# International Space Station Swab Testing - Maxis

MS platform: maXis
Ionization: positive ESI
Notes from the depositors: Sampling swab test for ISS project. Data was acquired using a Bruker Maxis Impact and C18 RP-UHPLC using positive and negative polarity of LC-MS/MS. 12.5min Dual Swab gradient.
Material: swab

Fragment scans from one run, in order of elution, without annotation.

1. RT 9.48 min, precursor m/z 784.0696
99.082	35
117.092	65
157.106	33
175.135	38
186.125	37
233.176	49
331.216	24
371.241	26
389.254	60
447.298	100
505.336	49
563.381	55
621.426	46
679.464	52
737.510	37
771.522	40
772.023	38
772.524	34

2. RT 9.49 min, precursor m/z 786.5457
117.092	1
175.134	1
186.125	1
389.256	1
447.297	1
505.338	1
563.382	1
621.423	1
679.468	1
786.547	100

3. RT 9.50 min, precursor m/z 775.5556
115.077	40
117.093	100
157.105	30
157.123	31
175.135	67
186.126	36
233.176	33
313.202	25
331.212	28
389.255	84
447.296	94
448.299	23
505.339	77
563.383	56
621.426	56
622.431	23
679.468	60
737.510	52

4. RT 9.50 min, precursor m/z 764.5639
87.047	40
99.083	17
101.098	9
108.088	66
115.077	47
117.092	98
137.109	32
157.124	46
159.141	9
166.130	21
175.135	100
233.176	35
291.220	13
309.230	13
337.109	8
367.270	14
425.317	10
707.179	8

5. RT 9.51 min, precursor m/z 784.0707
115.076	29
117.093	70
157.104	31
157.124	23
175.134	80
186.125	29
233.175	34
313.201	25
331.216	23
389.253	100
447.296	78
505.341	85
506.342	26
563.383	71
621.422	70
679.463	49
737.510	40
772.017	25

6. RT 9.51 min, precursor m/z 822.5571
153.053	1
175.135	2
229.107	1
287.147	2
337.116	2
403.234	2
461.276	1
505.333	1
742.503	2
743.002	1
749.026	1
786.538	2
787.046	4
787.557	1
819.619	3
820.554	1
820.624	2
822.556	100

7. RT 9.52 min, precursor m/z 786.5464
117.093	1
389.254	1
447.295	1
505.339	1
563.383	1
621.420	1
679.466	1
786.546	100

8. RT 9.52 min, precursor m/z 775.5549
115.077	40
117.092	91
157.105	35
157.123	26
175.134	78
186.126	32
233.177	42
313.202	30
331.213	36
389.254	81
447.297	100
448.299	27
505.339	89
563.383	74
621.425	58
622.429	22
679.467	49
737.509	42

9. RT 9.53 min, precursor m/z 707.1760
115.078	5
223.067	9
225.040	6
225.068	5
299.064	10
300.064	5
301.065	6
337.107	8
355.071	13
356.076	14
357.072	13
358.069	10
360.035	8
361.032	11
365.139	80
366.141	26
705.486	11
707.176	100

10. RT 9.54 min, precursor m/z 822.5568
186.129	1
284.820	1
287.149	1
337.109	2
345.195	1
389.260	1
403.232	2
519.314	1
719.508	1
742.489	1
742.994	2
749.008	1
777.539	1
786.550	3
787.053	3
787.552	2
819.635	1
822.558	100

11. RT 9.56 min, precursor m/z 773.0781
115.077	33
117.093	52
157.104	20
175.135	41
186.126	18
233.177	24
331.212	19
387.237	19
389.255	59
445.280	20
447.297	66
503.324	18
505.339	50
563.380	41
621.423	41
679.467	33
737.508	31
771.522	100

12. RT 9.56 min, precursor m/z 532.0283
447.300	12
494.466	8
512.476	7
532.028	100

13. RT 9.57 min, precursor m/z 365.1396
125.098	5
184.890	5
243.101	5
365.140	100

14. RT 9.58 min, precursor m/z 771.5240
115.077	12
117.093	12
157.123	5
175.135	9
233.177	5
313.199	5
331.211	5
387.238	6
389.256	11
447.297	13
503.325	5
505.340	11
561.367	6
563.382	7
621.425	9
679.468	9
737.515	6
771.523	100

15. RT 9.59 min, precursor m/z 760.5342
87.047	100
99.083	20
101.097	17
108.087	28
115.078	48
117.093	63
157.124	31
175.135	79
203.126	17
233.174	30
337.103	16
341.201	23
359.206	25
417.245	35
475.293	49
757.526	39
758.030	39
758.539	24

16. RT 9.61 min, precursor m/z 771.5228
115.076	5
117.093	4
157.123	2
175.133	2
233.178	2
313.201	2
387.241	2
389.256	4
445.281	3
447.295	3
505.342	3
563.381	3
621.425	4
679.469	3
737.508	2
748.520	3
749.024	2
771.523	100

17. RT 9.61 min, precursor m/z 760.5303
87.046	100
108.086	17
115.078	22
117.092	41
137.107	21
157.125	38
175.133	41
200.124	24
233.175	17
341.199	21
359.207	25
417.251	44
475.295	42
533.333	18
591.376	17
649.423	16
757.538	21
758.543	18

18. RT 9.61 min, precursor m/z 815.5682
115.077	1
157.123	1
175.136	1
233.179	1
313.202	1
337.107	1
389.250	1
447.289	1
505.345	1
621.421	1
679.470	1
737.522	1
786.544	3
787.047	2
787.547	1
795.554	1
796.548	1
815.568	100

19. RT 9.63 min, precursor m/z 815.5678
99.083	1
117.093	1
157.104	1
175.134	1
186.126	1
313.203	1
389.253	1
447.297	1
505.339	1
563.381	1
621.426	1
679.464	1
737.504	1
786.547	1
787.049	1
787.560	1
815.568	100

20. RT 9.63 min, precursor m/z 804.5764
99.081	26
115.077	37
117.092	79
157.104	34
157.124	32
175.134	71
186.125	36
233.178	29
389.253	93
447.298	99
448.300	29
505.339	73
563.384	100
621.419	52
622.427	25
679.467	55
737.511	47
795.553	36

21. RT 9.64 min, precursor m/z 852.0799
186.126	1
251.160	1
284.812	1
287.148	1
309.205	1
337.108	2
389.255	1
447.299	2
461.271	1
462.267	1
519.321	1
771.526	9
772.029	5
772.528	3
815.561	1
816.059	2
850.575	15
852.080	100

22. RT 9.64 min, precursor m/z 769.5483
87.047	19
115.077	24
175.136	15
185.122	11
337.113	24
387.240	12
417.253	21
445.284	15
447.296	16
475.287	20
505.343	11
621.412	18
735.492	12
737.512	13
748.517	100
749.022	89
749.536	33
766.528	11

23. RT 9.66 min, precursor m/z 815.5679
115.076	1
117.092	1
157.104	1
389.254	1
447.298	1
505.340	1
563.383	1
621.424	1
679.464	1
737.504	1
815.566	100

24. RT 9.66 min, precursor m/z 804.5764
99.081	32
115.077	33
117.092	96
157.106	60
157.122	38
175.134	77
186.125	41
233.177	45
313.200	33
331.212	43
389.254	93
447.297	98
505.338	100
563.380	81
621.424	78
679.468	84
737.508	55
795.552	42

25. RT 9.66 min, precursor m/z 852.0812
117.094	1
157.124	1
287.146	2
337.104	1
338.114	1
345.190	3
389.254	2
403.238	1
461.280	2
505.337	1
517.398	1
771.525	4
772.020	5
772.530	2
816.072	1
849.582	1
850.569	11
852.081	100

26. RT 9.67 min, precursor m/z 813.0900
117.093	94
157.105	50
175.132	45
186.124	84
233.176	50
389.251	71
447.298	88
505.339	100
563.384	81
564.387	33
621.422	89
634.582	41
679.467	63
737.508	53
795.549	45
800.544	42
801.041	39
809.543	32

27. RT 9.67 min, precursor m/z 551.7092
93.071	2
123.049	2
123.116	2
138.095	2
156.103	2
174.114	2
203.099	2
389.248	2
400.265	2
447.301	3
525.854	2
536.462	2
549.407	4
549.718	2
551.711	100

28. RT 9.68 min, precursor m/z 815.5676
117.093	1
175.133	1
389.255	1
447.299	1
505.337	1
563.381	1
621.424	1
679.466	1
737.512	1
815.568	100

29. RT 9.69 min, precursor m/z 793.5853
87.046	39
99.082	29
101.096	8
108.087	62
115.077	42
117.092	100
137.109	30
157.124	57
159.139	10
166.128	15
173.120	7
175.135	74
176.137	13
215.164	8
233.177	36
291.223	12
309.231	12
367.274	15

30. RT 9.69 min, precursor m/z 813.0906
117.092	83
157.107	28
175.136	62
186.126	36
215.147	26
233.178	32
313.204	28
389.255	83
447.297	100
505.341	72
563.380	56
621.424	82
634.588	34
679.466	81
680.470	31
737.511	89
795.554	44
796.559	26

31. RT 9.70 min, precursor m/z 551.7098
138.094	2
156.105	4
236.100	1
249.064	2
298.355	2
505.333	2
536.461	2
548.390	1
549.398	1
549.706	2
551.709	100

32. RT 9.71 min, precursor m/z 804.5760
99.082	27
115.077	36
117.093	91
157.105	33
157.123	28
175.134	69
233.176	26
313.201	26
331.210	31
389.255	78
447.297	100
505.338	78
563.381	76
621.423	68
679.466	59
737.508	48
795.550	42
801.046	26

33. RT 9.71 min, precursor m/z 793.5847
87.045	30
99.082	38
101.097	11
108.087	55
115.076	44
117.093	100
137.108	34
157.124	38
158.129	8
166.129	21
175.135	88
176.138	9
233.177	49
251.186	9
291.218	14
309.230	8
367.274	9
425.313	12

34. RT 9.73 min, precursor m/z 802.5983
115.077	48
117.093	85
157.105	38
175.135	69
186.125	43
233.177	37
313.200	29
331.213	35
389.254	89
447.296	100
505.339	85
563.383	73
621.423	69
679.466	60
737.507	50
795.552	39
800.542	93
801.046	92

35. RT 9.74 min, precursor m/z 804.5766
115.076	46
117.093	82
157.105	35
157.123	30
175.135	68
186.125	31
233.176	46
389.254	79
447.297	100
505.338	76
563.382	70
621.424	64
679.465	55
737.508	50
795.552	37
801.044	84
801.545	55
802.048	30

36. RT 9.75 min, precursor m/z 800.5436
115.077	14
117.092	22
157.124	9
175.134	20
233.178	10
331.211	11
387.240	8
389.255	25
445.281	12
447.297	29
505.339	24
561.368	8
563.380	19
621.423	15
679.466	18
737.506	13
795.548	14
800.542	100

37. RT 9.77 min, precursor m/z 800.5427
115.077	5
117.092	9
157.105	4
175.134	8
186.126	3
233.177	4
387.239	3
389.255	9
445.283	4
447.296	11
505.338	11
561.367	3
563.381	9
621.423	8
679.466	6
737.509	6
795.551	5
800.543	100

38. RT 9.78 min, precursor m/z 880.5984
99.082	2
117.092	2
175.134	2
389.257	3
447.294	2
519.317	1
621.432	2
800.546	8
801.041	8
801.539	4
802.044	2
815.575	1
816.073	2
816.568	2
851.573	3
867.555	2
878.592	1
880.601	100

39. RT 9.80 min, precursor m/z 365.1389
83.086	25
95.087	23
97.103	31
100.078	11
107.088	14
111.117	13
114.092	13
121.103	20
125.096	14
128.109	9
135.118	36
139.114	13
149.134	26
163.148	9
177.166	9
331.338	17
349.348	9
365.138	100

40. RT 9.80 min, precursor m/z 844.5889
117.090	1
157.123	1
175.132	1
186.122	1
337.107	1
389.257	1
447.296	1
505.336	1
563.395	1
679.468	2
737.510	1
738.517	1
815.068	1
815.565	4
815.678	1
816.069	3
816.568	1
844.588	100

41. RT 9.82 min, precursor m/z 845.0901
117.094	1
175.131	1
186.126	1
389.257	1
447.296	1
505.342	1
563.378	1
621.425	1
679.466	1
815.571	1
816.065	1
843.581	7
845.089	100

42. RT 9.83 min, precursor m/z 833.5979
99.083	34
115.077	37
117.093	83
157.105	45
157.122	39
175.135	80
186.125	45
233.176	42
389.254	100
447.299	65
448.301	31
505.340	95
563.381	71
621.419	73
679.465	78
680.473	37
737.512	52
795.550	37

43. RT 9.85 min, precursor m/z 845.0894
117.092	1
175.135	1
389.257	1
447.297	1
505.340	1
563.380	1
621.426	1
679.469	1
737.507	1
843.581	7
845.090	100

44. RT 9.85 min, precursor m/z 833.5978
115.077	31
117.093	100
157.106	26
157.123	35
175.135	73
186.125	37
233.177	36
313.202	27
331.213	26
389.253	79
447.296	96
448.303	22
505.339	68
563.382	64
621.427	79
679.467	66
737.512	46
795.550	41

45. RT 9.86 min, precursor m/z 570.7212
111.081	1
117.096	1
140.072	1
158.081	1
176.094	1
221.121	1
261.115	1
331.211	1
389.245	1
447.296	1
496.339	1
505.346	1
506.346	1
563.373	1
568.503	1
570.721	100

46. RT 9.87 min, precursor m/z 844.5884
117.093	1
175.134	1
389.254	1
447.296	1
505.338	1
563.382	1
621.424	1
679.467	1
737.506	1
844.588	100

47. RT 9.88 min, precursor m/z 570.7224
80.951	1
175.001	1
337.104	1
389.255	2
390.252	1
409.769	1
447.299	2
505.335	1
528.001	1
563.378	1
564.387	1
565.393	1
568.501	1
570.721	100

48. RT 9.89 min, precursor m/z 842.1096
117.092	83
157.106	30
175.135	45
186.126	47
215.152	25
233.176	46
331.209	26
389.255	69
447.298	84
505.340	100
506.338	26
563.383	82
621.422	77
622.428	26
679.466	81
737.511	53
738.513	25
795.549	29

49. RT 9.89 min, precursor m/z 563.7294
115.077	9
117.093	18
175.133	10
233.173	10
310.317	10
313.197	9
331.209	12
337.105	12
380.250	15
389.254	32
409.272	15
438.289	13
447.302	14
467.313	21
496.331	11
496.833	11
505.338	22
561.415	100

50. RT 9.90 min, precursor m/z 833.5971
115.077	33
117.092	70
157.104	28
157.123	28
175.134	72
186.126	38
233.177	41
313.201	26
389.254	76
447.297	100
505.338	76
563.383	71
621.424	64
679.466	49
737.507	48
795.551	36
830.068	49
830.567	37

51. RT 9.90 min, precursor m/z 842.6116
99.083	34
117.093	59
157.105	46
157.121	40
175.134	62
186.124	44
233.178	26
389.252	66
447.298	100
505.338	94
563.380	93
621.423	88
622.421	26
679.467	92
737.507	75
738.515	27
795.555	38
796.555	26

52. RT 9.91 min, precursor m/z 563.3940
117.092	12
175.133	9
282.281	11
313.200	10
331.207	11
337.107	10
371.247	7
380.247	11
389.256	26
409.269	10
438.290	8
438.795	7
447.294	23
448.297	7
467.312	10
467.813	8
505.345	13
561.418	100

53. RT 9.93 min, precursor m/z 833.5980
115.077	39
117.092	95
157.105	31
175.134	66
186.126	37
233.176	33
331.214	29
389.255	72
447.296	96
505.339	71
563.381	70
621.425	72
679.466	67
737.508	46
795.552	43
830.068	100
830.570	80
831.070	34

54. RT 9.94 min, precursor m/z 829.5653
115.077	10
117.093	20
157.105	7
157.123	8
175.135	14
186.125	6
233.178	11
313.201	7
331.212	6
389.255	15
447.295	18
505.339	18
563.380	16
621.423	13
679.467	12
737.507	15
795.549	11
829.564	100

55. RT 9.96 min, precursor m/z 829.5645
115.076	8
117.092	12
157.124	5
175.135	10
233.176	5
331.214	4
371.244	4
387.238	4
389.255	11
447.296	14
505.337	13
561.363	4
563.384	11
621.425	10
679.466	11
737.507	8
795.554	7
829.565	100

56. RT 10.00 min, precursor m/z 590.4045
115.076	2
117.091	3
193.084	2
337.103	2
365.135	2
389.260	2
505.349	2
563.381	2
587.424	2
587.484	2
587.555	2
588.431	2
588.514	2
590.402	100

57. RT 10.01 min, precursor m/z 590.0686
117.094	2
175.133	1
215.140	1
249.071	1
277.113	1
313.200	2
331.207	1
351.231	2
365.145	1
371.242	2
389.253	2
438.294	1
447.298	3
503.322	1
505.356	2
570.725	1
587.433	1
590.068	100

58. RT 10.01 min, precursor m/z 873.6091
117.089	1
157.102	1
157.121	1
175.135	1
186.127	1
233.176	1
389.257	1
447.302	1
505.347	1
563.387	1
621.421	1
679.465	1
737.504	1
795.549	1
844.593	3
845.090	2
845.593	1
873.609	100

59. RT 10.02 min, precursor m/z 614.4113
80.950	3
273.167	5
284.810	3
287.148	7
331.201	6
337.102	5
345.191	7
387.241	5
389.247	4
403.235	6
447.296	3
461.276	9
473.800	3
503.331	4
505.345	6
519.318	4
612.516	4
614.413	100

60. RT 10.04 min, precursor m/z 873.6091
117.092	1
157.122	1
175.135	1
186.124	1
233.177	1
389.253	1
447.292	1
505.339	1
563.381	1
621.424	1
679.459	1
737.511	1
795.551	1
844.587	1
853.596	1
873.609	100

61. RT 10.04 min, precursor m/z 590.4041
117.091	1
175.133	1
291.167	1
331.213	1
337.111	1
342.217	1
350.226	1
380.242	1
389.255	2
409.269	1
447.299	2
467.317	1
505.335	1
563.376	1
587.466	1
587.545	1
588.566	1
590.404	100

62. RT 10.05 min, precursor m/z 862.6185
115.077	69
117.092	97
157.104	52
157.122	52
175.134	93
186.125	64
233.176	51
389.254	96
447.294	100
505.338	84
563.381	82
621.424	80
622.428	39
679.469	86
737.508	75
795.552	53
853.592	39
859.083	57

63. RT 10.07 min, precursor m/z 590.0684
117.092	1
175.138	1
331.212	1
337.106	1
351.228	1
389.255	2
409.271	1
438.284	1
447.296	1
467.314	1
505.332	1
563.380	1
590.068	100

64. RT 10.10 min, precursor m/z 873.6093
117.093	1
157.123	1
175.134	1
186.126	1
244.166	1
389.254	1
447.296	1
505.340	1
563.380	1
621.426	1
679.466	1
737.507	1
795.550	1
853.591	1
873.609	100

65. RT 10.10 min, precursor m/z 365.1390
80.949	6
111.079	4
124.089	4
243.097	9
365.138	100

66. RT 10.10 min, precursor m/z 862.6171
115.077	38
117.092	92
157.104	40
157.123	43
175.134	78
186.125	47
233.176	55
389.254	73
447.296	100
505.341	78
563.381	80
621.421	68
679.463	78
737.509	60
795.555	58
853.593	39
859.087	88
859.589	79

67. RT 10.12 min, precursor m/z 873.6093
99.082	1
117.092	1
157.105	1
157.123	1
175.134	1
186.125	1
215.147	1
233.177	1
389.253	1
447.297	1
505.340	1
563.382	1
621.422	1
679.466	1
737.509	1
795.549	1
853.589	1
873.609	100

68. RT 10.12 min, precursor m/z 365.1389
83.088	5
85.102	5
88.081	6
109.104	4
114.093	5
135.118	7
281.103	4
284.297	6
365.139	100

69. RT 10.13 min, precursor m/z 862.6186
115.076	36
117.092	93
157.123	31
175.134	58
186.125	33
233.176	32
389.254	85
447.298	85
505.336	65
563.381	60
621.425	62
679.463	67
737.508	47
795.553	49
853.597	36
859.087	100
859.589	72
860.090	36

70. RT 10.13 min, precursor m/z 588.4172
117.093	26
175.136	30
186.125	24
233.178	25
313.203	29
342.221	23
389.255	75
429.283	23
438.786	23
447.296	100
467.314	39
503.329	22
505.340	52
558.018	87
563.384	32
582.398	22
586.049	32
588.416	23

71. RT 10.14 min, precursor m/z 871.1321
117.091	89
157.103	34
175.133	52
186.126	91
215.147	35
233.176	53
331.212	35
389.253	80
447.298	100
505.336	94
563.377	99
564.389	43
621.423	100
679.463	90
737.505	86
738.519	37
795.553	45
853.598	49

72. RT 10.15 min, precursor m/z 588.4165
117.095	28
186.124	43
255.161	38
331.209	37
351.229	30
371.249	37
380.248	37
389.257	86
390.254	34
438.295	42
447.296	67
448.310	37
467.315	30
505.338	74
554.372	30
558.017	100
563.383	63
564.381	35

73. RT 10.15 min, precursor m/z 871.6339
117.093	78
157.120	40
175.135	60
186.125	62
215.148	33
233.176	37
331.220	32
389.258	84
447.293	78
505.337	60
563.384	90
621.426	100
622.427	31
679.466	94
680.472	43
737.505	100
795.553	63
853.586	44

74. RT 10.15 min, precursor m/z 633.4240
81.071	2
99.083	2
273.174	2
345.190	3
389.260	2
403.237	4
461.268	3
474.306	3
503.322	3
505.334	2
519.315	3
532.344	3
532.854	2
619.400	3
621.421	2
630.434	3
631.452	4
633.422	100
